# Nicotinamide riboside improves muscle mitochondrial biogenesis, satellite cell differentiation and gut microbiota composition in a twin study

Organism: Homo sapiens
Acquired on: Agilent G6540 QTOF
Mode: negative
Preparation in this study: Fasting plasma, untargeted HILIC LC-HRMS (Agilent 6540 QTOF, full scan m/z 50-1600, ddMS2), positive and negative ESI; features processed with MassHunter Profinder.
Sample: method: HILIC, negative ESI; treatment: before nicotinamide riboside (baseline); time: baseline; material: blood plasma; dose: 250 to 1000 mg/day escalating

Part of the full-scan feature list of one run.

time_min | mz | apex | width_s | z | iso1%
6.77 | 706.987 | 8.2e2 | 4 | - | -
6.79 | 318.988 | 1.1e3 | 12 | - | -
6.80 | 514.996 | 9.9e2 | 13 | - | -
6.80 | 422.996 | 9.6e2 | 20 | - | -
6.83 | 572.994 | 8.2e2 | 10 | - | -
6.84 | 268.988 | 9.8e2 | 21 | - | -
6.84 | 590.997 | 9.6e2 | 18 | - | -
6.84 | 466.998 | 9.4e2 | 4 | - | -
6.84 | 398.997 | 8.1e2 | 3 | - | -
6.85 | 256.987 | 1.0e3 | 36 | - | -
6.85 | 618.994 | 8.2e2 | 6 | - | -
6.87 | 306.997 | 1.1e3 | 15 | - | -
6.87 | 532.996 | 1.0e3 | 12 | - | -
6.87 | 386.993 | 9.5e2 | 17 | - | -
6.87 | 695.004 | 8.2e2 | 9 | - | -
6.88 | 408.995 | 1.1e3 | 5 | - | -
6.88 | 488.999 | 1.1e3 | 5 | - | -
6.88 | 246.988 | 9.9e2 | 5 | - | -
6.88 | 554.992 | 8.2e2 | 4 | - | -
6.89 | 244.987 | 1.2e3 | 20 | - | -
6.89 | 370.996 | 9.1e2 | 26 | - | -
6.89 | 624.990 | 8.2e2 | 6 | - | -
6.89 | 382.998 | 8.1e2 | 26 | - | -
6.90 | 376.990 | 1.0e3 | 18 | - | -
6.91 | 600.994 | 1.1e3 | 6 | - | -
6.91 | 410.993 | 9.7e2 | 6 | - | -
6.91 | 367.001 | 9.0e2 | 4 | - | -
6.91 | 456.993 | 8.9e2 | 18 | - | -
6.91 | 555.001 | 8.7e2 | 6 | - | -
6.93 | 616.996 | 1.0e3 | 14 | - | -
6.93 | 344.991 | 8.9e2 | 12 | - | -
6.93 | 228.993 | 8.4e2 | 5 | - | -
6.94 | 614.991 | 9.8e2 | 5 | - | -
6.94 | 697.002 | 8.1e2 | 13 | - | -
6.95 | 508.991 | 9.0e2 | 23 | - | -
6.95 | 662.997 | 8.9e2 | 15 | - | -
6.95 | 268.055 | 8.9e2 | 4 | - | -
6.95 | 331.114 | 8.3e2 | 2 | - | -
6.95 | 378.991 | 8.1e2 | 18 | - | -
6.96 | 358.995 | 1.2e3 | 56 | - | -
6.96 | 408.991 | 1.0e3 | 17 | - | -
6.96 | 482.993 | 1.0e3 | 15 | - | -
6.96 | 538.996 | 9.1e2 | 18 | - | -
6.96 | 454.999 | 9.1e2 | 42 | - | -
6.96 | 522.996 | 8.2e2 | 20 | - | -
6.97 | 338.995 | 1.1e3 | 26 | - | -
6.97 | 450.991 | 9.9e2 | 21 | - | -
6.97 | 438.994 | 9.3e2 | 13 | - | -
6.97 | 474.994 | 9.1e2 | 24 | - | -
6.97 | 544.995 | 8.7e2 | 12 | - | -
6.97 | 256.990 | 8.6e2 | 5 | - | -
6.98 | 390.995 | 9.8e2 | 4 | - | -
6.98 | 376.986 | 9.3e2 | 4 | - | -
6.98 | 130.992 | 8.6e2 | 18 | - | -
6.98 | 334.995 | 8.5e2 | 17 | - | -
6.98 | 498.996 | 8.4e2 | 16 | - | -
7.00 | 468.997 | 1.0e3 | 43 | - | -
7.00 | 480.995 | 9.0e2 | 20 | - | -
7.00 | 302.993 | 8.4e2 | 3 | - | -
7.01 | 440.995 | 1.1e3 | 40 | - | -
7.02 | 504.998 | 9.2e2 | 23 | - | -
7.03 | 308.998 | 1.1e3 | 36 | - | -
7.03 | 259.001 | 9.5e2 | 18 | - | -
7.03 | 418.996 | 9.5e2 | 22 | - | -
7.03 | 432.992 | 9.1e2 | 8 | - | -
7.03 | 256.986 | 8.7e2 | 5 | - | -
7.03 | 715.010 | 8.6e2 | 7 | - | -
7.03 | 464.995 | 8.2e2 | 15 | - | -
7.04 | 530.996 | 8.8e2 | 25 | - | -
7.05 | 534.998 | 9.6e2 | 18 | - | -
7.05 | 631.001 | 8.9e2 | 21 | - | -
7.06 | 548.999 | 8.6e2 | 18 | - | -
7.07 | 392.991 | 8.4e2 | 26 | - | -
7.08 | 374.987 | 9.0e2 | 7 | - | -
7.08 | 318.984 | 8.8e2 | 9 | - | -
7.08 | 292.987 | 8.3e2 | 21 | - | -
7.10 | 569.004 | 9.0e2 | 16 | - | -
7.11 | 382.999 | 1.0e3 | 5 | - | -
7.11 | 596.999 | 9.7e2 | 22 | - | -
7.12 | 1033.992 | 1.0e3 | 7 | - | -
7.12 | 523.002 | 9.6e2 | 13 | - | -
7.13 | 268.986 | 1.2e3 | 7 | - | -
7.13 | 462.995 | 9.6e2 | 18 | - | -
7.13 | 324.993 | 9.2e2 | 18 | - | -
7.13 | 591.003 | 9.2e2 | 8 | - | -
7.13 | 346.993 | 9.2e2 | 21 | - | -
7.14 | 244.988 | 1.2e3 | 17 | - | -
7.14 | 651.001 | 9.1e2 | 10 | - | -
7.14 | 406.991 | 9.1e2 | 12 | - | -
7.14 | 572.997 | 8.7e2 | 18 | - | -
7.15 | 358.992 | 1.1e3 | 6 | - | -
7.15 | 396.996 | 9.1e2 | 12 | - | -
7.15 | 318.990 | 8.8e2 | 12 | - | -
7.15 | 306.999 | 8.4e2 | 14 | - | -
7.16 | 466.996 | 9.5e2 | 26 | - | -
7.16 | 336.988 | 9.3e2 | 21 | - | -
7.17 | 376.990 | 1.0e3 | 12 | - | -
7.17 | 294.987 | 9.8e2 | 17 | - | -
7.17 | 432.996 | 9.0e2 | 25 | - | -
7.17 | 701.000 | 8.9e2 | 56 | - | -
7.17 | 236.980 | 8.7e2 | 9 | - | -
7.17 | 614.998 | 8.4e2 | 23 | - | -
7.17 | 652.993 | 8.3e2 | 14 | - | -
7.18 | 528.994 | 8.7e2 | 14 | - | -
7.18 | 505.000 | 8.4e2 | 12 | - | -
7.19 | 408.994 | 1.2e3 | 34 | - | -
7.19 | 424.990 | 1.1e3 | 9 | - | -
7.19 | 470.993 | 1.0e3 | 42 | - | -
7.19 | 300.994 | 9.2e2 | 50 | - | -
7.19 | 516.995 | 9.1e2 | 10 | - | -
7.19 | 695.000 | 8.6e2 | 32 | - | -
7.20 | 434.993 | 1.2e3 | 42 | - | -
7.20 | 452.994 | 9.8e2 | 23 | - | -
7.20 | 386.992 | 8.9e2 | 25 | - | -
7.20 | 368.989 | 8.2e2 | 6 | - | -
7.21 | 398.993 | 9.8e2 | 10 | - | -
7.23 | 356.997 | 8.5e2 | 8 | - | -
7.23 | 322.992 | 8.5e2 | 26 | - | -
7.24 | 532.997 | 1.0e3 | 25 | - | -
7.26 | 632.996 | 8.8e2 | 6 | - | -
7.26 | 298.995 | 8.8e2 | 7 | - | -
7.27 | 350.993 | 1.0e3 | 18 | - | -
7.27 | 647.010 | 1.0e3 | 4 | - | -
7.27 | 522.997 | 9.4e2 | 17 | - | -
7.27 | 314.989 | 9.2e2 | 21 | - | -
7.28 | 506.994 | 1.1e3 | 24 | - | -
7.28 | 499.000 | 8.9e2 | 18 | - | -
7.30 | 378.997 | 8.1e2 | 14 | - | -
7.31 | 438.994 | 9.9e2 | 17 | - | -
7.31 | 180.990 | 9.5e2 | 10 | - | -
7.31 | 394.994 | 9.4e2 | 12 | - | -
7.31 | 552.993 | 9.0e2 | 12 | - | -
7.31 | 649.002 | 8.9e2 | 34 | - | -
7.31 | 574.996 | 8.8e2 | 42 | - | -
7.31 | 480.992 | 8.6e2 | 9 | - | -
7.32 | 418.992 | 1.1e3 | 6 | - | -
7.32 | 555.004 | 8.4e2 | 10 | - | -
7.33 | 490.994 | 1.1e3 | 31 | - | -
7.34 | 376.989 | 1.1e3 | 31 | - | -
7.34 | 819.006 | 8.2e2 | 20 | - | -
7.36 | 494.990 | 1.0e3 | 18 | - | -
7.36 | 344.991 | 9.1e2 | 13 | - | -
7.36 | 604.996 | 8.2e2 | 15 | - | -
7.37 | 318.988 | 9.9e2 | 13 | - | -
7.38 | 504.998 | 8.9e2 | 13 | - | -
7.39 | 338.995 | 9.2e2 | 21 | - | -
7.39 | 422.998 | 9.2e2 | 12 | - | -
7.39 | 226.993 | 8.9e2 | 12 | - | -
7.40 | 356.991 | 9.9e2 | 11 | - | -
7.40 | 386.992 | 9.2e2 | 11 | - | -
7.40 | 486.999 | 8.5e2 | 18 | - | -
7.43 | 532.993 | 8.7e2 | 12 | - | -
7.43 | 230.987 | 8.2e2 | 7 | - | -
7.44 | 384.996 | 1.1e3 | 7 | - | -
7.44 | 352.993 | 8.2e2 | 7 | - | -
7.45 | 244.985 | 1.2e3 | 12 | - | -
7.45 | 314.991 | 1.1e3 | 12 | - | -
7.45 | 308.999 | 1.0e3 | 13 | - | -
7.45 | 632.997 | 8.7e2 | 9 | - | -
7.45 | 334.991 | 8.3e2 | 18 | - | -
7.46 | 396.991 | 9.5e2 | 20 | - | -
7.46 | 424.991 | 8.1e2 | 12 | - | -
7.48 | 278.990 | 9.7e2 | 8 | - | -
7.48 | 268.988 | 9.6e2 | 4 | - | -
7.48 | 392.985 | 8.2e2 | 8 | - | -
7.49 | 341.000 | 1.2e3 | 9 | - | -
7.50 | 500.996 | 9.8e2 | 4 | - | -
7.50 | 566.996 | 9.0e2 | 28 | - | -
7.50 | 296.996 | 8.7e2 | 26 | - | -
7.50 | 528.992 | 8.5e2 | 8 | - | -
7.50 | 540.996 | 8.2e2 | 23 | - | -
7.52 | 356.997 | 1.1e3 | 9 | - | -
7.53 | 240.990 | 8.5e2 | 4 | - | -
7.54 | 186.104 | 9.2e2 | 5 | - | -
7.58 | 160.842 | 1.0e3 | 4 | - | -
7.58 | 244.989 | 9.4e2 | 6 | - | -
7.59 | 162.839 | 8.8e2 | 8 | - | -
7.59 | 132.868 | 8.3e2 | 31 | - | -
7.60 | 418.993 | 8.5e2 | 13 | - | -
7.61 | 276.995 | 1.3e3 | 6 | - | -
7.62 | 358.993 | 9.0e2 | 5 | - | -
7.62 | 576.994 | 8.1e2 | 20 | - | -
7.63 | 440.997 | 9.4e2 | 24 | - | -
7.64 | 562.998 | 8.8e2 | 23 | - | -
7.65 | 374.988 | 9.0e2 | 6 | - | -
7.65 | 482.993 | 8.5e2 | 6 | - | -
7.65 | 452.993 | 8.5e2 | 11 | - | -
7.65 | 422.996 | 8.1e2 | 7 | - | -
7.66 | 350.992 | 1.2e3 | 13 | - | -
7.66 | 314.990 | 1.0e3 | 13 | - | -
7.66 | 444.991 | 8.4e2 | 10 | - | -
7.66 | 436.993 | 8.1e2 | 12 | - | -
7.67 | 368.988 | 1.1e3 | 9 | - | -
7.67 | 332.998 | 9.9e2 | 6 | - | -
7.67 | 244.985 | 8.2e2 | 4 | - | -
7.67 | 712.997 | 8.2e2 | 23 | - | -
7.67 | 550.995 | 8.1e2 | 13 | - | -
7.68 | 348.997 | 1.0e3 | 7 | - | -
7.68 | 406.994 | 9.7e2 | 30 | - | -
7.68 | 300.993 | 9.0e2 | 10 | - | -
